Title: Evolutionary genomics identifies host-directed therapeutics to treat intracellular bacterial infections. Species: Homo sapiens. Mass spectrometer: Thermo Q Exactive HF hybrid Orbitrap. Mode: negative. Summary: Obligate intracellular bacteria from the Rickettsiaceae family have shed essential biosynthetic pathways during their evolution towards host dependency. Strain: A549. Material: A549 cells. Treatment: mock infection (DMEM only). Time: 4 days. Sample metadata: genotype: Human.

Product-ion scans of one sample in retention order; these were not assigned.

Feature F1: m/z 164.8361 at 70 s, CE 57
MAJOR [>25%]:
164.8361
MINOR [<5%]:
82.7573, 84.0964, 137.1184, 146.6256, 107.2921

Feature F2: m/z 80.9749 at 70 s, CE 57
MAJOR [>25%]:
52.0602, 71.0135, 52.9350

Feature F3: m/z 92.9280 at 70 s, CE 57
MAJOR [>25%]:
92.9282
MODERATE [5-25%]:
69.0953, 83.9901

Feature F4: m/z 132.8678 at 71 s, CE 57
MAJOR [>25%]:
132.8678
MODERATE [5-25%]:
115.9207
MINOR [<5%]:
84.0142

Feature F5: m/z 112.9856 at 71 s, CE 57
MAJOR [>25%]:
68.9957
MINOR [<5%]:
112.9860

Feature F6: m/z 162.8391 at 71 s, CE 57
MAJOR [>25%]:
162.8391
MODERATE [5-25%]:
119.0502
MINOR [<5%]:
92.9956, 118.9925, 142.9922, 127.1152

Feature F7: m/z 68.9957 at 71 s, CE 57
MAJOR [>25%]:
68.9957

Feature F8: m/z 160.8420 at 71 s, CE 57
MAJOR [>25%]:
160.8421
MINOR [<5%]:
116.9282, 120.9910, 140.0893, 99.9259

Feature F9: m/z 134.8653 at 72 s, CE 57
MAJOR [>25%]:
134.8653
MINOR [<5%]:
73.6360

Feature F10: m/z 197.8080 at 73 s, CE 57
MAJOR [>25%]:
162.8391, 197.8079, 160.8421
MINOR [<5%]:
162.8040

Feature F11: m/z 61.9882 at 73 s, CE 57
MAJOR [>25%]:
61.9882

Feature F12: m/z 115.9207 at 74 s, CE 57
MAJOR [>25%]:
115.9206, 99.9258
MINOR [<5%]:
69.5125

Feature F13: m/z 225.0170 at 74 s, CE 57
MAJOR [>25%]:
204.9891, 92.9960, 207.1756, 96.9605, 185.0781, 157.1773, 82.8935, 57.9208

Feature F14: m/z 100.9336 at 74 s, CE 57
MAJOR [>25%]:
100.9335
MODERATE [5-25%]:
96.0531

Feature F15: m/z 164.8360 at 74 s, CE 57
MAJOR [>25%]:
164.8360
MODERATE [5-25%]:
121.0658
MINOR [<5%]:
83.8717, 110.0332, 83.0315

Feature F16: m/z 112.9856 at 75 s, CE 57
MAJOR [>25%]:
68.9958
MINOR [<5%]:
112.9855

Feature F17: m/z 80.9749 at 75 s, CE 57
MAJOR [>25%]:
53.8763, 59.5120, 57.4078

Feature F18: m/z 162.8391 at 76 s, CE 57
MAJOR [>25%]:
162.8392
MINOR [<5%]:
118.9924, 92.9961, 142.9923, 119.0501, 127.9422, 95.8878

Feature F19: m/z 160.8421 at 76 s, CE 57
MAJOR [>25%]:
160.8420
MINOR [<5%]:
116.9284, 59.0134, 136.8398, 128.0488

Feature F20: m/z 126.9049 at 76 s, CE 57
MAJOR [>25%]:
126.9049
MINOR [<5%]:
126.8830, 126.9348

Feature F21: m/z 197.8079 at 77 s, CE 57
MAJOR [>25%]:
162.8391, 197.8080, 160.8421
MINOR [<5%]:
162.8736

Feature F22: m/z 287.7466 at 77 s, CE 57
MAJOR [>25%]:
160.8421
MINOR [<5%]:
287.7462, 126.9049, 160.8774, 160.8099

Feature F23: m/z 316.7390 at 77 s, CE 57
MAJOR [>25%]:
316.7389, 126.9049
MINOR [<5%]:
126.8765, 220.2243, 126.9279, 265.7377, 77.9266

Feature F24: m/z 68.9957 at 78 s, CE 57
MAJOR [>25%]:
68.9957

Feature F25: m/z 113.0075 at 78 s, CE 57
MAJOR [>25%]:
68.9957

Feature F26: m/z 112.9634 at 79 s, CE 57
MAJOR [>25%]:
68.9958

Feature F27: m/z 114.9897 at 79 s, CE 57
MAJOR [>25%]:
68.9957
MINOR [<5%]:
114.9899, 69.9991, 71.0503

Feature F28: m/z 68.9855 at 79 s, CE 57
MAJOR [>25%]:
68.9957

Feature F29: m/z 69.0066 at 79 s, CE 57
MAJOR [>25%]:
68.9957

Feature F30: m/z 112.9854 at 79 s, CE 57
MAJOR [>25%]:
68.9957
MINOR [<5%]:
112.9856
